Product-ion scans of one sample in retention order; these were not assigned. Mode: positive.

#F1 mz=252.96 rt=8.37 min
Mass  height
234.95  999
216.94  407
198.93  247
252.96  240
236.95  140
200.93  132
217.94  128
87.29  95
235.94  95
138.96  90
154.65  86
156.47  86
169.98  83
191.46  83
215.00  83
160.99  81
191.08  81
180.93  79
63.96  76
92.04  74
194.95  74
200.94  74
133.06  73
137.44  73
172.97  73
199.67  73
209.04  73
230.82  73
253.02  73
239.94  71
109.14  70
227.05  70
235.92  70
240.92  70
60.68  68
139.07  68

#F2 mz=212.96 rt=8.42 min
Mass  height
133.98  999
172.97  622
115.97  441
124.97  380
142.99  354
174.91  219
132.41  216
145.95  216
199.02  216
201.45  216
210.47  216
160.02  213
192.50  213
116.51  210
142.55  210
106.96  200
173.96  197
56.80  193
143.99  193
101.00  190
191.14  184
108.96  180
144.98  177
134.48  174
156.97  174
213.13  171
118.81  168
125.47  168
164.47  164
212.92  161
72.73  158
152.95  158
75.54  155
125.97  155
127.97  155
134.96  155

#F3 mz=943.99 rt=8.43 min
Mass  height
943.99  999
249.08  414
204.07  321
149.02  314
746.68  307
196.95  293
813.26  293
547.47  271
887.58  264
888.62  257
868.24  250
903.20  243
814.43  235
850.77  193
798.71  178
793.72  171
810.41  143
892.59  143
728.81  114
688.01  93
748.39  86
272.71  43
849.53  43

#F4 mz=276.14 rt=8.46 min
Mass  height
234.95  999
198.93  559
216.94  490
134.94  353
230.93  330
254.42  266
116.93  258
221.94  239
252.96  235
261.95  224
264.92  224
203.92  220
98.97  216
129.51  216
227.00  216
241.42  213
190.38  205
225.01  205
236.40  205
271.42  205
209.08  201
80.89  198
199.97  198
207.43  198
234.42  198
235.97  198
236.00  198
252.17  194
276.15  194
169.51  186
209.04  186
210.99  186
213.08  186
223.03  186
240.95  186
251.03  186

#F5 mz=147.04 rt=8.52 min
Mass  height
133.98  999
142.99  662
106.96  550
115.97  354
124.97  354
98.96  348
134.48  342
125.88  337
104.81  314
127.49  303
143.98  303
145.00  298
107.98  281
121.99  281
134.98  281
125.98  275
144.98  264
134.15  236
75.41  230
125.00  202
97.95  196
143.80  191
133.40  146
131.62  140
103.95  129
129.83  129
134.04  90
134.41  67
134.85  62
134.51  51

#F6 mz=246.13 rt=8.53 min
Mass  height
113.04  999
176.90  515
212.92  484
116.93  469
52.00  461
161.49  461
216.94  461
174.52  430
52.22  415
211.00  415
221.92  415
226.96  415
142.93  407
202.96  407
174.98  400
193.00  400
218.93  392
246.13  384
225.94  361
60.43  353
209.47  353
213.14  346
51.60  338
170.40  338
140.98  330
239.93  330
150.76  315
232.45  307
209.43  292
218.65  292
157.10  284
212.45  284
134.94  277
198.96  277
224.91  277
53.42  269

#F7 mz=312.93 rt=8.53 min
Mass  height
294.92  999
312.94  536
276.91  430
250.10  337
154.05  326
205.06  315
268.12  315
271.93  304
293.98  304
250.93  298
265.93  298
189.05  292
241.46  292
89.12  281
116.50  281
260.42  281
301.90  281
291.39  276
299.91  276
143.60  265
276.94  265
311.41  265
300.90  260
224.89  254
269.88  254
286.90  254
169.34  248
306.95  248
312.87  243
237.41  232
277.90  232
295.94  232
220.02  226
264.43  226
266.23  226
136.07  210

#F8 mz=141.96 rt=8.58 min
Mass  height
133.98  999
125.47  491
138.03  458
105.47  441
113.97  425
118.92  391
115.97  383
116.00  375
116.89  341
88.50  333
106.97  308
127.81  50

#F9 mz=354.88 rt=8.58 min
Mass  height
194.91  999
258.92  953
160.07  770
326.85  605
354.87  586
284.89  532
301.93  532
331.89  522
354.90  513
317.41  486
341.39  486
171.58  449
274.38  449
349.89  449
196.90  440
248.93  440
335.54  440
276.93  431
302.04  412
259.93  403
129.76  394
218.37  394
345.89  394
209.55  385
281.03  385
334.91  385
100.13  376
277.93  376
337.12  367
212.93  358
321.39  348
336.11  348
269.06  339
297.91  339
246.01  330
276.93  321

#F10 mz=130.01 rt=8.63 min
Mass  height
111.01  999
88.49  925
130.01  888
45.96  814
91.11  462

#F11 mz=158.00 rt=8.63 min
Mass  height
133.98  999
116.98  912
115.97  860
106.96  838
124.98  629
142.98  549
106.99  543
143.48  519
158.01  497
134.48  358
134.94  358
137.51  358
125.48  341
133.01  341
47.28  335
74.65  329
97.96  329
116.50  329
134.98  318
125.98  306
107.96  300
138.97  300
53.14  294
125.99  294
124.99  283
145.99  271
91.97  260
120.92  248
111.66  231
138.02  231
120.94  225
97.97  214
116.47  162
117.00  162
145.62  156
134.85  127

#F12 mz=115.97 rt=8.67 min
Mass  height
97.49  999
47.20  922
46.02  865
101.73  673
110.96  615
86.34  115

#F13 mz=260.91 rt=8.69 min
Mass  height
246.13  999
133.98  983
228.13  767
226.93  671
244.94  639
234.95  583
200.13  527
218.14  519
142.99  496
251.91  480
156.64  464
212.91  464
134.98  456
216.94  448
182.11  431
246.96  431
156.98  416
154.02  400
205.42  400
238.93  400
110.38  384
125.00  376
136.93  368
230.97  368
252.96  360
254.98  360
182.93  352
260.95  352
199.99  344
125.02  336
135.94  336
230.93  336
172.97  328
199.91  328
203.42  328
246.99  328

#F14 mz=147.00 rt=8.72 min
Mass  height
133.98  999
124.97  638
106.96  546
97.96  427
115.97  387
130.00  339
116.98  304
145.48  269
125.47  264
143.99  251
130.54  246
116.96  233
143.48  233
134.98  229
142.98  224
127.97  216
136.47  198
131.03  194
125.97  189
134.06  189
107.47  180
123.96  176
126.52  167
135.99  167
134.48  158
126.97  145
134.94  141
107.79  114
108.28  97
135.52  92
99.45  66
137.97  62
132.79  53
79.02  26

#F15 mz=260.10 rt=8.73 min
Mass  height
244.94  999
198.94  487
234.95  481
232.93  387
238.91  375
163.97  368
133.98  362
202.94  356
226.92  356
185.39  350
142.98  343
204.02  319
225.91  319
124.97  312
230.92  312
90.93  306
201.07  306
103.54  293
141.72  293
72.00  281
148.06  275
241.09  275
103.00  269
194.91  269
196.69  269
252.97  262
162.93  256
222.19  256
226.94  256
258.00  256
200.99  250
235.94  250
172.97  244
150.06  237
178.04  237
242.94  237

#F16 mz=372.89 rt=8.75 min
Mass  height
336.87  999
318.87  517
354.88  372
356.88  320
355.89  307
305.92  280
293.00  254
311.42  250
136.06  245
296.96  245
250.96  241
297.87  232
353.39  223
135.11  219
150.97  219
236.91  215
221.22  210
297.92  210
348.42  202
180.94  197
196.95  197
201.19  197
289.85  197
342.95  193
359.88  193
222.91  188
136.08  184
337.87  184
339.48  184
49.95  180
339.84  180
355.27  180
304.96  175
340.37  175
198.97  171
134.95  162

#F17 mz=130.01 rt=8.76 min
Mass  height
116.93  999
58.89  768
86.24  630
100.43  584
130.01  569
106.50  538
118.40  492

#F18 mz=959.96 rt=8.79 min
Mass  height
959.95  999
883.59  280
693.83  264
960.06  264
746.71  217
822.67  217
902.15  211
804.75  206
891.33  201
766.84  196
832.20  196
585.71  190
735.81  185
815.23  169
960.26  164
776.72  153
947.51  153
875.62  132
867.71  127
957.95  127
949.67  116
952.76  100
950.53  79
938.66  74
833.74  69
126.40  32
130.89  32
491.24  32

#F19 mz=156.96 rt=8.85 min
Mass  height
124.97  999
133.98  999
142.98  918
106.99  699
97.96  618
115.97  505
134.95  373
147.48  276
129.46  272
144.99  257
107.96  241
134.98  241
125.47  233
143.49  233
116.98  229
125.00  222
106.96  214
95.98  210
96.99  206
134.01  206
143.99  206
126.00  198
108.48  194
116.93  194
135.97  194
139.94  190
135.49  183
152.96  179
126.97  175
154.49  171
154.99  171
134.48  163
138.94  163
156.96  163
88.96  159
57.21  155

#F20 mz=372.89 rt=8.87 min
Mass  height
354.89  999
356.88  541
372.89  452
331.39  347
329.90  321
318.86  310
282.89  300
328.38  289
338.90  268
272.00  263
302.41  258
373.17  258
269.00  252
336.90  252
365.66  252
291.97  247
302.93  247
320.89  237
360.89  237
311.92  231
340.37  231
355.88  226
117.10  221
314.59  221
180.94  216
346.88  216
150.96  210
350.89  210
201.10  205
321.89  205
332.92  205
212.92  200
306.42  200
311.88  200
307.86  195
319.86  195

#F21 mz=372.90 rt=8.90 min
Mass  height
354.89  999
338.87  682
356.88  612
325.38  429
138.96  415
346.35  408
372.89  408
298.89  394
355.90  394
290.04  380
157.10  373
306.91  373
336.87  373
371.19  366
203.49  359
234.90  359
292.88  359
299.90  338
320.87  338
348.73  331
348.87  331
68.24  324
180.95  317
355.87  317
155.02  310
300.42  310
319.86  302
263.45  295
318.87  295
330.94  289
115.95  274
328.00  274
286.38  267
254.87  260
304.91  260
158.08  246

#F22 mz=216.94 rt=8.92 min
Mass  height
174.99  999
134.94  898
181.97  596
116.94  550
124.97  495
164.46  486
162.93  477
174.97  477
185.06  477
215.01  467
185.93  449
193.95  449
122.89  431
172.61  431
191.93  422
137.20  412
169.91  403
182.94  403
184.96  403
171.91  394
165.01  385
206.48  385
214.98  376
110.98  367
146.99  358
104.49  348
152.22  348
182.98  348
51.74  339
81.22  339
183.93  339
196.92  339
180.95  330
188.97  330
120.95  321
135.47  321

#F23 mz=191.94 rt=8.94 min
Mass  height
174.98  999
135.01  548
133.98  530
159.98  495
179.49  495
149.43  486
183.00  477
156.98  469
134.94  451
113.96  433
149.13  433
67.58  389
158.56  389
176.98  389
176.49  380
179.56  345
84.96  336
190.12  327
170.98  318
103.05  310
170.92  283
134.02  274
175.97  248
160.31  239
116.99  203
175.00  186
134.30  133
105.86  106

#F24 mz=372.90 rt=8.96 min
Mass  height
354.89  999
356.88  409
281.90  397
372.62  397
315.56  379
226.40  367
240.46  367
318.87  355
343.42  325
137.93  301
279.89  295
363.83  295
224.89  289
268.93  283
355.90  271
207.07  265
336.88  265
346.89  265
225.68  259
356.54  259
325.93  253
356.92  253
244.42  241
372.90  241
353.16  235
336.71  229
134.94  223
186.93  223
195.32  223
138.07  217
334.39  217
337.88  217
338.86  217
355.88  217
330.39  211
329.88  199

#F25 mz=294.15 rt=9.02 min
Mass  height
276.14  999
277.15  467
216.94  375
134.94  306
110.45  283
214.92  260
276.91  253
221.90  241
81.73  237
252.96  237
283.41  237
263.91  234
258.13  230
240.44  218
198.93  214
273.96  210
224.98  199
272.89  199
292.08  199
248.16  191
60.13  184
252.92  184
258.95  184
278.14  184
120.98  180
144.10  176
245.95  176
267.91  176
284.50  176
85.67  168
98.10  168
187.12  168
214.01  168
276.18  168
278.90  168
282.88  168

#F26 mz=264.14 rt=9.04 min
Mass  height
246.13  999
228.12  498
244.93  414
218.14  265
247.14  196
184.23  174
234.95  166
201.13  159
109.09  146
200.13  146
145.67  144
228.09  141
164.96  139
140.07  131
183.45  129
227.58  129
232.94  126
248.93  126
114.05  124
151.33  124
198.93  124
229.14  124
230.90  124
247.91  124
250.92  124
77.13  121
128.11  121
208.42  121
165.13  119
199.93  119
217.55  119
234.42  119
131.05  117
154.05  114
163.12  114
201.91  114

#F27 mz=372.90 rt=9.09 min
Mass  height
354.88  999
372.89  558
336.88  376
355.89  353
241.40  325
356.88  307
346.88  302
165.97  297
350.87  283
368.39  283
327.92  270
345.89  270
331.47  260
318.87  256
337.47  251
354.95  251
366.19  251
264.07  223
296.99  223
324.37  218
335.88  218
158.90  214
338.89  205
352.92  205
368.88  205
185.91  195
113.25  190
271.43  190
299.91  190
329.38  190
313.97  186
301.41  181
334.88  181
356.91  181
353.37  177
327.28  172

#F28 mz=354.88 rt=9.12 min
Mass  height
230.93  999
295.37  371
338.88  365
243.88  341
307.35  329
325.14  323
248.96  317
276.92  305
344.36  305
239.01  299
262.96  299
297.38  299
256.87  293
177.91  287
190.91  287
201.61  287
287.91  269
309.92  269
315.88  269
327.86  269
345.53  269
243.03  257
260.91  257
212.91  251
296.91  251
297.43  251
316.90  251
319.88  245
152.49  239
321.91  239
308.90  233
313.91  233
313.95  221
91.05  215
326.89  215
332.39  215

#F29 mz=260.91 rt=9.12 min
Mass  height
246.13  999
244.93  506
172.96  417
216.94  384
228.13  375
234.96  320
198.94  282
261.15  278
221.00  257
226.41  249
258.98  245
180.94  240
157.60  236
253.60  236
193.94  232
200.13  232
158.12  228
187.91  228
241.96  228
243.95  228
133.98  223
231.93  223
238.14  223
134.49  219
164.97  219
131.07  215
134.92  215
193.45  215
218.14  215
223.95  211
124.98  207
197.94  207
253.56  207
186.12  198
129.00  194
158.09  194

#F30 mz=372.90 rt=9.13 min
Mass  height
354.88  999
336.88  928
372.90  874
356.88  705
355.88  651
125.72  589
118.85  526
299.40  518
314.86  518
289.88  508
225.89  490
218.98  473
188.95  446
207.33  446
297.42  446
318.93  437
351.84  437
272.07  428
319.86  428
338.87  428
258.93  419
318.85  419
287.91  410
335.90  401
366.43  401
309.41  392
309.89  392
315.86  392
373.17  392
254.96  384
286.93  375
295.92  375
343.44  375
143.00  366
152.95  366
177.15  366

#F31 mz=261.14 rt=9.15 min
Mass  height
246.13  999
228.12  710
244.94  617
133.98  506
200.13  472
234.95  425
106.96  412
216.94  374
182.12  353
198.93  344
215.44  251
125.02  242
64.48  238
122.09  238
227.12  238
72.10  225
243.45  225
131.06  221
226.92  217
75.46  213
242.43  213
180.95  204
177.60  200
191.91  200
257.93  200
65.86  196
180.06  196
208.92  191
218.13  191
227.90  191
254.96  191
176.12  187
183.91  187
212.91  187
230.93  187
207.02  183

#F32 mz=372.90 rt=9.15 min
Mass  height
354.89  999
356.88  520
319.90  512
276.65  462
307.84  462
287.88  453
318.87  420
47.99  403
91.92  403
177.24  403
329.02  403
355.89  403
277.98  395
353.84  395
129.47  386
235.91  386
300.91  378
352.88  378
353.32  378
213.92  369
284.95  369
296.86  369
343.94  369
346.88  369
136.07  361
310.90  361
198.95  353
250.98  353
320.85  353
369.88  344
232.89  336
302.88  336
337.37  336
101.14  327
261.98  327
278.60  327

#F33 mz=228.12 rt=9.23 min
Mass  height
184.97  999
210.99  935
104.96  641
143.06  504
173.41  504
212.91  504
70.57  486
70.88  486
48.44  467
50.40  467
134.95  458
174.43  458
129.97  431
162.94  431
202.98  431
200.72  422
216.95  422
166.03  412
176.98  403
186.63  403
207.98  403
133.95  385
191.94  385
152.96  376
156.97  376
176.92  376
136.82  348
158.97  348
160.90  348
166.95  348
198.96  348
206.46  348
113.96  339
155.92  339
161.00  339
180.47  339

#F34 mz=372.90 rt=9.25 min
Mass  height
354.89  999
336.87  818
372.89  737
354.93  630
318.87  513
281.92  369
180.94  347
332.87  320
338.88  315
356.89  310
295.92  305
329.58  305
339.39  305
321.88  299
324.54  299
335.53  294
100.64  289
321.85  289
274.90  283
295.90  283
151.09  278
292.40  272
75.94  267
328.86  267
213.92  262
347.87  256
267.53  251
302.08  251
332.85  251
341.85  251
341.89  251
355.92  251
261.41  246
329.89  246
351.37  246
270.93  240

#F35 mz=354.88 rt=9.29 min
Mass  height
230.93  999
298.90  360
296.96  328
305.69  328
331.96  322
316.99  306
258.93  300
333.90  295
277.88  273
313.23  262
328.88  262
354.88  262
212.91  251
327.88  251
214.91  246
286.39  240
295.92  235
272.89  224
280.84  224
290.85  224
296.93  218
317.40  218
336.87  218
113.97  213
250.93  213
280.78  213
182.91  207
260.87  207
278.94  207
288.46  207
319.88  207
320.85  207
353.14  202
169.10  197
197.95  191
272.15  191

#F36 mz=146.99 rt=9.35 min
Mass  height
133.98  999
142.98  736
98.96  433
134.48  379
124.98  308
123.97  281
135.98  263
134.94  241
115.96  236
97.95  232
138.95  227
130.01  223
106.96  214
116.97  210
125.96  201
117.00  196
131.96  196
132.00  196
107.21  170
121.95  170
103.96  165
100.57  161
109.81  143
134.55  143
101.98  129
107.46  116
126.96  116
135.55  112
143.29  98
117.59  58
72.60  27

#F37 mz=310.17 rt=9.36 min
Mass  height
294.92  999
276.91  582
286.94  366
272.62  291
299.91  291
258.90  268
249.96  232
239.94  228
258.95  216
230.92  212
307.89  212
194.91  208
242.37  208
136.07  205
230.98  205
237.95  205
206.28  201
275.50  193
242.62  185
291.40  185
310.18  185
309.87  181
262.98  173
271.94  173
148.06  165
250.91  165
291.19  165
272.88  161
306.17  161
290.97  157
253.58  153
132.11  150
269.93  150
289.97  150
237.88  145
277.92  145

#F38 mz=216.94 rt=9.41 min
Mass  height
196.95  999
47.56  647
46.38  555
75.30  555
173.93  537
182.10  537
149.52  509
212.46  509
150.59  481
198.43  481
200.96  462
102.20  444
208.93  426
214.94  426
106.00  416
159.07  416
188.97  416
108.96  407
198.98  407
148.00  398
174.99  398
187.01  398
159.02  370
178.93  370
164.10  361
204.45  361
154.93  342
200.13  333
210.93  333
128.97  324
173.46  324
118.98  314
192.99  314
211.01  314
213.95  314
180.95  296

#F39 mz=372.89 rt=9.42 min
Mass  height
354.88  999
318.86  370
271.39  325
342.22  314
148.54  279
271.92  274
80.69  269
191.95  264
311.88  259
336.87  259
290.48  254
135.95  249
321.45  249
268.89  243
359.89  243
290.90  233
348.06  233
356.88  228
310.86  223
325.45  223
354.95  223
284.87  218
329.88  218
253.94  208
355.90  208
289.91  203
305.92  203
318.46  203
338.87  203
104.60  193
318.36  183
322.85  177
346.39  177
259.09  172
312.31  172
328.97  172

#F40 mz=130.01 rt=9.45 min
Mass  height
88.49  999
125.98  928
106.50  774
113.96  675
116.93  605
66.20  535
118.92  520
116.87  155
68.08  84

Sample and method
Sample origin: Mus musculus
Mass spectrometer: maXis
Material: intestine
Study: Autism MIA mouse model 20140808
